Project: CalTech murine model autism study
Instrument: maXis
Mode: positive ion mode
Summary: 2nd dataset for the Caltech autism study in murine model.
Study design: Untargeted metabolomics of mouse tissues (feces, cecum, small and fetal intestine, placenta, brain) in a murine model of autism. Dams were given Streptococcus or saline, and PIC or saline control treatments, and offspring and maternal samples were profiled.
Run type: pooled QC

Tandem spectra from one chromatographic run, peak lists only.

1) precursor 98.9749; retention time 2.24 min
96.1940/3 | 98.9750/100

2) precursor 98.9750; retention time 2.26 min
98.0944/4 | 98.9753/100

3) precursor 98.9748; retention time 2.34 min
98.9753/100 | 99.0436/3 | 99.4365/1

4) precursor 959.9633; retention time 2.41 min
234.0475/14 | 380.7962/12 | 427.8111/7 |
533.3831/8 | 589.9865/9 | 601.6827/10 |
640.7715/11 | 656.7734/12 | 662.9311/7 |
676.6108/8 | 703.8302/9 | 762.2237/11 |
836.8333/7 | 871.0115/12 | 922.0042/6 |
943.6791/11 | 958.0121/11 | 959.9669/100

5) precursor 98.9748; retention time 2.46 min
98.0589/3 | 98.9747/100

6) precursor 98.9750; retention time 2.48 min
98.9753/100

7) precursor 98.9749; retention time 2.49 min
98.9745/100 | 99.0482/2

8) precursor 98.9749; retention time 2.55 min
97.9623/3 | 98.0230/2 | 98.9746/100

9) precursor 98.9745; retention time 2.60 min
98.9747/100

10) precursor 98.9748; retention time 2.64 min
98.9742/100

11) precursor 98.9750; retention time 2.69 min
87.0039/5 | 98.9748/100

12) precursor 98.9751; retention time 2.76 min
97.9902/3 | 98.9745/100 | 99.0286/1 |
99.2484/1

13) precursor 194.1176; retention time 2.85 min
98.9743/40 | 100.9894/6 | 132.9550/7 |
133.0811/6 | 134.9437/15 | 135.0437/43 |
136.0439/12 | 140.9557/6 | 150.9706/6 |
153.9460/8 | 153.9813/43 | 155.0267/5 |
158.9944/16 | 173.9839/7 | 174.9682/7 |
176.9660/11 | 184.0131/6 | 194.1150/100

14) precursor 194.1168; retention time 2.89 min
81.0618/10 | 98.9763/11 | 118.9914/9 |
128.0001/17 | 130.9593/12 | 132.9570/20 |
132.9730/12 | 135.0437/42 | 150.0717/18 |
150.9688/22 | 153.9815/47 | 158.9788/10 |
158.9976/34 | 167.9450/12 | 171.9503/11 |
171.9867/46 | 176.9783/12 | 194.1138/100

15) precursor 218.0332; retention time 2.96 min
98.9741/82 | 116.9870/38 | 130.9554/8 |
132.9603/8 | 134.9964/20 | 156.9778/18 |
157.9771/9 | 158.0121/11 | 158.9969/58 |
159.9721/9 | 163.9931/9 | 170.9814/10 |
173.9853/21 | 174.9883/17 | 177.0072/100 |
191.0223/9 | 193.9864/11 | 195.0168/79

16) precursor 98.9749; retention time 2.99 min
87.0043/16 | 97.1265/3 | 98.9751/100

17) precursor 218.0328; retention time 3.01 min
91.0482/12 | 98.9757/97 | 116.9855/49 |
123.1195/16 | 132.9568/20 | 140.0032/15 |
146.9969/13 | 156.9552/15 | 158.0090/13 |
158.9973/34 | 174.1780/13 | 174.9854/33 |
177.0088/54 | 185.0011/13 | 192.0149/15 |
195.0159/100 | 200.9997/16 | 213.9755/13

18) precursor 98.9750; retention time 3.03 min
78.9482/6 | 78.9815/5 | 80.0144/2 |
87.0043/23 | 87.9660/2 | 90.9497/15 |
96.0095/11 | 97.0327/5 | 98.9744/100

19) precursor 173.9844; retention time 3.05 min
111.9737/8 | 126.9589/6 | 131.9417/10 |
132.9542/27 | 142.9478/10 | 143.9556/7 |
146.9952/8 | 149.9361/6 | 150.9673/44 |
151.9248/7 | 153.0532/14 | 155.0305/6 |
155.9749/95 | 165.0066/7 | 167.9629/7 |
168.9787/13 | 172.0479/7 | 173.9834/100

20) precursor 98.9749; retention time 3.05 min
77.9662/5 | 78.0029/6 | 87.0029/12 |
88.0244/3 | 95.9698/5 | 96.0097/10 |
98.9747/100

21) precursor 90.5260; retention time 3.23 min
78.0016/10 | 87.0043/100 | 88.0166/3

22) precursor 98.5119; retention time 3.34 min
77.9967/24 | 87.0038/100 | 96.0080/61 |
97.0113/32

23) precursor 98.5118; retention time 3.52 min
77.9978/48 | 87.0018/100 | 95.0122/45

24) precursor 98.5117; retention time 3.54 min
77.9986/27 | 82.9956/16 | 87.0041/100 |
96.0091/33

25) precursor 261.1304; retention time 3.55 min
98.9753/29 | 99.9809/9 | 116.9898/25 |
127.9292/15 | 140.0025/9 | 156.9767/8 |
158.9949/39 | 167.0747/11 | 177.0054/33 |
185.0852/10 | 190.9558/7 | 195.0180/33 |
197.0144/12 | 200.0066/8 | 201.0158/6 |
207.0038/11 | 237.0279/13 | 261.1299/100

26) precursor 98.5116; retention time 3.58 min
86.0065/9 | 87.0051/100 | 96.0065/17

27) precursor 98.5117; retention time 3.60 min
77.9992/83 | 86.0073/18 | 87.0045/100 |
96.0081/8

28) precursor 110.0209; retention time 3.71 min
77.9998/16 | 82.9908/13 | 86.0063/12 |
87.0038/100 | 90.0048/24 | 96.0079/42 |
97.0082/17 | 99.0155/33 | 99.9468/14 |
105.0149/11

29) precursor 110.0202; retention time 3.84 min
77.0013/10 | 87.0039/100 | 90.0093/12 |
96.0076/38 | 98.0157/22 | 99.0122/37 |
99.9465/13 | 106.0158/11 | 110.0169/10

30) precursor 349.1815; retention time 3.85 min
86.0977/10 | 165.0234/10 | 175.0845/10 |
190.1239/8 | 225.0165/8 | 245.0574/9 |
255.1404/9 | 256.0311/11 | 267.7192/8 |
273.2267/11 | 287.0593/12 | 291.0470/9 |
304.1552/12 | 306.1560/10 | 313.1318/11 |
330.1528/10 | 334.8213/12 | 349.1835/100

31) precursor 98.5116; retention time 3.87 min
77.0014/5 | 77.9977/6 | 82.9965/5 |
86.0082/10 | 87.0039/100 | 96.0092/36

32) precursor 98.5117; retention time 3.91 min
77.9956/23 | 87.0036/100 | 87.0268/21 |
91.9838/18 | 95.9121/18 | 96.0068/16 |
96.8947/12

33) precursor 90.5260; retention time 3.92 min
78.0003/23 | 79.0165/3 | 87.0043/100 |
88.0219/8

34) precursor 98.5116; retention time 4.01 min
87.0050/100

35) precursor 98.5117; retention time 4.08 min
77.9983/70 | 87.0044/100 | 95.0361/28

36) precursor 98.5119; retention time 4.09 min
83.4990/9 | 87.0036/26 | 96.0089/13 |
96.5092/11 | 98.5118/100

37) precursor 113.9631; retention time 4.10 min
83.0592/6 | 90.9487/14 | 113.9635/100

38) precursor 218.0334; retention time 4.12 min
98.9743/62 | 127.0736/14 | 137.0568/12 |
156.9811/12 | 158.0110/38 | 158.9941/49 |
162.0058/12 | 162.9979/11 | 163.1130/15 |
177.0042/57 | 192.0171/22 | 193.0179/13 |
193.0626/12 | 194.9841/25 | 195.0172/100 |
195.0586/13 | 209.0358/15 | 215.0202/14

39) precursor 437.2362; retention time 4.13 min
98.9728/21 | 114.0918/16 | 184.0708/12 |
200.9762/14 | 232.9390/12 | 235.9889/12 |
236.1504/18 | 240.9901/15 | 274.0979/14 |
294.9653/15 | 297.9238/13 | 328.1470/13 |
353.1895/15 | 392.0361/19 | 404.9991/18 |
406.4423/14 | 413.0568/17 | 437.2361/100

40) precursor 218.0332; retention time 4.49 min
100.9874/33 | 113.9643/32 | 116.9836/46 |
130.9996/32 | 131.0847/42 | 133.9263/32 |
157.0681/39 | 158.0287/37 | 159.0731/51 |
171.1163/55 | 176.9957/61 | 186.1063/42 |
194.9859/33 | 195.0142/100 | 205.0209/43 |
205.9954/46 | 207.0247/33 | 209.0367/34

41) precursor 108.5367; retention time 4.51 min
77.0168/28 | 87.0046/100 | 90.9007/12 |
95.0126/52 | 96.0060/21

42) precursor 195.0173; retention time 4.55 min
107.0822/26 | 135.0432/95 | 135.1137/74 |
150.9584/22 | 152.9669/51 | 153.9394/34 |
153.9732/25 | 155.9753/65 | 161.0494/29 |
172.9785/78 | 173.9832/100 | 182.0692/20

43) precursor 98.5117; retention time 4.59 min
77.9974/21 | 84.0380/48 | 87.0029/100 |
90.9500/17 | 96.0081/35 | 97.0065/31

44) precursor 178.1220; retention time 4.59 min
74.9279/15 | 98.9762/21 | 116.9853/10 |
130.9899/8 | 132.9812/14 | 133.0344/18 |
134.9966/11 | 138.0711/13 | 150.0518/11 |
153.9984/11 | 154.9440/15 | 159.0124/17 |
161.0598/11 | 161.0905/11 | 162.0068/15 |
165.0042/16 | 168.9910/9 | 178.1196/100

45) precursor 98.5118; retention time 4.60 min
77.9971/51 | 87.0038/100 | 88.9498/43 |
93.9924/43 | 96.0088/83

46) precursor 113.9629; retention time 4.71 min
90.9456/9 | 100.9405/14 | 108.9624/12 |
111.0153/11 | 113.9645/100

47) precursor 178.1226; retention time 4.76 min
91.0562/11 | 97.9881/8 | 98.9750/15 |
101.0025/12 | 102.9484/9 | 102.9960/5 |
116.9837/10 | 119.0464/22 | 127.8661/6 |
131.0011/8 | 134.9713/15 | 137.0283/10 |
158.9963/7 | 163.0646/20 | 166.0311/13 |
166.0762/11 | 172.9535/6 | 178.1204/100

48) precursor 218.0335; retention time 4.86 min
92.8988/43 | 106.0865/46 | 113.0573/63 |
116.9851/100 | 122.0330/50 | 133.9284/57 |
135.0038/57 | 139.9999/57 | 145.1008/52 |
156.9803/96 | 173.0149/70 | 173.1057/100 |
174.9907/89 | 177.0074/91 | 195.0067/59 |
197.0374/61 | 199.1705/70 | 200.2036/57

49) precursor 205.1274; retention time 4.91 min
95.0869/37 | 103.0533/40 | 128.9846/36 |
133.0620/39 | 146.1166/49 | 147.0869/59 |
158.9771/34 | 159.0491/34 | 162.0050/40 |
162.9824/80 | 170.0387/34 | 174.0406/33 |
174.9914/31 | 175.0796/80 | 178.1209/90 |
181.9931/100 | 183.0275/66 | 187.1162/31

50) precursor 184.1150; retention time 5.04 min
76.0307/11 | 77.0022/11 | 81.0702/16 |
97.9681/26 | 123.0805/13 | 124.0538/10 |
125.0321/11 | 125.0809/11 | 131.9736/10 |
141.9549/11 | 156.1381/12 | 157.0267/13 |
161.0998/100 | 162.0341/15 | 162.1010/16 |
179.1127/15 | 180.0255/13 | 184.1141/75

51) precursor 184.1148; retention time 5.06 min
75.0242/12 | 97.0945/11 | 97.9665/17 |
113.9618/12 | 127.0480/11 | 141.9567/19 |
147.0270/12 | 151.0530/15 | 156.1368/47 |
159.9401/12 | 159.9706/22 | 160.0511/13 |
160.9915/14 | 161.0962/91 | 163.1124/11 |
172.0517/12 | 179.1059/10 | 184.1126/100

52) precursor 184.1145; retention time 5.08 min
76.9954/14 | 81.0686/19 | 98.9745/25 |
115.9842/16 | 124.0158/13 | 139.9995/16 |
141.9565/66 | 143.0885/20 | 143.9958/31 |
144.0264/12 | 153.0448/13 | 156.1399/55 |
161.0995/100 | 162.0037/24 | 162.1010/15 |
163.1127/13 | 179.1055/21 | 184.1143/97

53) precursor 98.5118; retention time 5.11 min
86.0057/6 | 87.0044/100 | 96.0104/36

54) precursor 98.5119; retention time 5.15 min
77.5003/8 | 86.4561/8 | 87.0045/35 |
96.0129/17 | 98.5120/100

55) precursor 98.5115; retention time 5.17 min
77.9975/26 | 86.0061/54 | 87.0048/100

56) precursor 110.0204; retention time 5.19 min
77.9981/18 | 87.0041/100 | 89.9721/6 |
95.0090/14 | 96.0101/48 | 97.9875/12 |
98.0175/11 | 98.9468/5 | 99.0118/12 |
99.9466/12 | 103.9915/12 | 107.0242/10 |
108.0174/10

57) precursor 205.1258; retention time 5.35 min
75.0234/9 | 98.9712/15 | 103.0195/25 |
121.9634/4 | 127.0867/8 | 147.0795/6 |
149.9565/9 | 158.0096/9 | 161.1314/6 |
163.1115/6 | 163.9719/6 | 165.0150/7 |
170.0146/9 | 180.9973/6 | 183.0234/12 |
187.1131/17 | 188.1151/8 | 205.1234/100

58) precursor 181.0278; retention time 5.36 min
84.9548/12 | 98.9746/100 | 112.9446/9 |
116.9825/10 | 123.0812/14 | 128.9770/12 |
140.0013/25 | 140.0300/18 | 159.9775/12 |
174.9855/9 | 176.0170/5 | 176.9789/9

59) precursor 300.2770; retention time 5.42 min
79.0239/3 | 117.9888/3 | 140.1426/10 |
141.1486/9 | 142.8129/6 | 159.0022/3 |
176.9939/3 | 209.1428/5 | 210.9570/2 |
210.9784/2 | 226.0498/3 | 257.0326/3 |
261.0056/3 | 262.0129/5 | 263.7296/3 |
264.2347/4 | 268.0032/3 | 300.2775/100

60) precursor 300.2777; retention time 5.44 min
123.1150/5 | 140.1422/7 | 183.0027/4 |
186.9861/3 | 193.0592/4 | 197.9776/4 |
217.0032/3 | 227.1991/5 | 232.9738/3 |
233.0088/3 | 248.9707/3 | 257.1549/4 |
258.9378/4 | 261.1784/3 | 263.7370/6 |
277.9129/3 | 279.0883/3 | 300.2778/100

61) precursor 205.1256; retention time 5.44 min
84.9599/23 | 98.9733/12 | 121.0285/14 |
127.0936/9 | 133.0161/11 | 144.9877/10 |
158.0131/9 | 162.9699/22 | 163.1120/12 |
171.0160/11 | 171.0849/13 | 175.0375/12 |
178.1298/9 | 181.0213/18 | 187.1147/23 |
188.1140/11 | 195.0550/9 | 205.1289/100

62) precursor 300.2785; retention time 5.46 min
102.0947/8 | 117.0700/7 | 140.1411/18 |
163.0042/8 | 171.1223/9 | 193.0092/8 |
207.0172/11 | 209.1513/18 | 212.0363/12 |
215.9550/8 | 217.1200/7 | 257.0715/8 |
261.1396/8 | 263.1088/8 | 271.9846/9 |
274.9231/7 | 291.7678/10 | 300.2780/100

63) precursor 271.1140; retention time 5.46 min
96.0871/9 | 135.0756/9 | 152.9877/9 |
157.1006/8 | 163.1177/8 | 171.0001/5 |
210.9311/5 | 229.0017/6 | 229.9837/8 |
252.0988/10 | 255.1684/13 | 266.9760/8 |
271.1114/100

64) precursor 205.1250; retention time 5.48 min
98.9896/7 | 103.0190/9 | 123.9604/8 |
127.0914/8 | 143.9871/5 | 145.1055/15 |
146.9828/7 | 172.9828/7 | 177.0449/6 |
178.0109/7 | 181.0265/8 | 181.9929/9 |
182.0093/9 | 182.9777/6 | 187.1152/30 |
191.0610/6 | 195.0670/10 | 205.1231/100

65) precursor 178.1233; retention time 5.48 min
98.9741/8 | 111.0380/9 | 119.0480/18 |
120.0551/9 | 127.9894/13 | 128.0224/7 |
131.0067/13 | 134.9920/12 | 136.0733/8 |
137.0962/13 | 147.0398/13 | 151.1203/7 |
155.9770/7 | 159.9655/4 | 161.0033/9 |
172.0134/10 | 178.1194/100

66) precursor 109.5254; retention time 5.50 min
77.9972/32 | 86.0069/16 | 87.0029/100 |
87.1143/10 | 96.0107/11 | 98.0124/25 |
99.9497/13

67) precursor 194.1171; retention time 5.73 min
99.9867/8 | 120.0421/10 | 135.0413/25 |
137.0471/6 | 140.9510/8 | 143.0828/11 |
148.9888/8 | 149.1352/8 | 157.0120/5 |
164.9857/10 | 177.0152/10 | 182.0400/15 |
182.0622/19 | 194.1205/100

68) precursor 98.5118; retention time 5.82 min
79.4989/48 | 87.0045/56 | 95.0313/25 |
95.5125/31 | 98.5102/100

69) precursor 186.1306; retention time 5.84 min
116.9831/19 | 127.0916/16 | 130.0517/17 |
140.0028/22 | 144.9935/25 | 145.1057/100 |
146.0195/23 | 146.9991/16 | 158.0099/25 |
162.9993/34 | 163.1131/61 | 163.1419/16 |
164.0314/39 | 164.1168/22 | 171.9985/17 |
181.0007/34 | 181.1248/45 | 186.1321/58

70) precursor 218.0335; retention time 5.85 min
98.9733/44 | 113.0261/56 | 131.0804/56 |
135.0056/46 | 140.0007/64 | 143.0098/42 |
143.0518/48 | 145.1027/46 | 152.9842/56 |
158.0753/46 | 159.0305/42 | 163.9930/52 |
173.9831/86 | 175.0045/42 | 177.0048/86 |
183.0128/48 | 195.0096/100 | 201.1081/54

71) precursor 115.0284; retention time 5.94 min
74.9303/31 | 90.9487/100 | 102.0002/39 |
102.9432/28 | 103.0103/29

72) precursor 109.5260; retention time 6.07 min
77.9983/46 | 80.0465/12 | 87.0053/100 |
96.0087/81 | 98.0148/11 | 99.0156/14

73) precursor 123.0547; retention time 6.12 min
88.0239/3 | 96.0434/2 | 99.9907/3 |
105.9572/4 | 113.9676/2 | 118.0353/2 |
123.0531/100

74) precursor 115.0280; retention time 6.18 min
90.9490/100 | 101.9427/34
